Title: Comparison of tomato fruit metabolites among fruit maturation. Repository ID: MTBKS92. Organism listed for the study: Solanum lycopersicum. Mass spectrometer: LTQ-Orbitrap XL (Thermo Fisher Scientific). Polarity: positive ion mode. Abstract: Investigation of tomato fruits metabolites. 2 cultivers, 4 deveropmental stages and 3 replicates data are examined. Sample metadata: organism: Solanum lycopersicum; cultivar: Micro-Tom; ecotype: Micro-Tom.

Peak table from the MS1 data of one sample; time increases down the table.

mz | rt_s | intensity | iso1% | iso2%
959.700 | 1243 | 5.1e4 | - | -
346.955 | 1243 | 5.1e4 | - | -
109.028 | 1243 | 5.0e4 | - | -
335.712 | 1243 | 5.0e4 | - | -
407.733 | 1244 | 2.6e5 | 71 | -
655.286 | 1244 | 1.8e5 | - | -
472.342 | 1244 | 1.7e5 | 32 | -
1138.565 | 1244 | 1.6e5 | 83 | -
189.737 | 1244 | 1.4e5 | - | -
856.396 | 1244 | 1.0e5 | 90 | -
161.080 | 1244 | 1.0e5 | - | -
203.615 | 1244 | 9.9e4 | - | -
198.844 | 1244 | 8.2e4 | - | -
578.317 | 1244 | 8.0e4 | - | -
317.903 | 1244 | 8.0e4 | - | -
1270.849 | 1244 | 6.9e4 | 123 | -
592.372 | 1244 | 6.7e4 | - | -
578.227 | 1244 | 6.6e4 | - | -
864.382 | 1244 | 6.4e4 | - | -
644.856 | 1244 | 6.2e4 | - | -
680.031 | 1244 | 6.0e4 | - | -
327.117 | 1244 | 5.9e4 | - | -
189.707 | 1244 | 5.5e4 | - | -
754.423 | 1244 | 5.4e4 | - | -
198.860 | 1244 | 4.9e4 | - | -
578.443 | 1244 | 4.5e4 | - | -
815.512 | 1244 | 4.1e4 | - | -
658.838 | 1244 | 3.8e4 | - | -
189.787 | 1244 | 3.5e4 | - | -
259.081 | 1245 | 3.2e5 | 10 | -
868.730 | 1245 | 2.9e5 | - | -
853.417 | 1245 | 2.7e5 | 22 | -
946.501 | 1245 | 2.7e5 | 40 | 13
855.393 | 1245 | 2.6e5 | 105 | -
865.044 | 1245 | 2.6e5 | 75 | -
869.399 | 1245 | 2.2e5 | - | -
241.071 | 1245 | 2.0e5 | - | -
1189.581 | 1245 | 2.0e5 | 107 | -
115.039 | 1245 | 1.8e5 | - | -
317.653 | 1245 | 1.1e5 | - | -
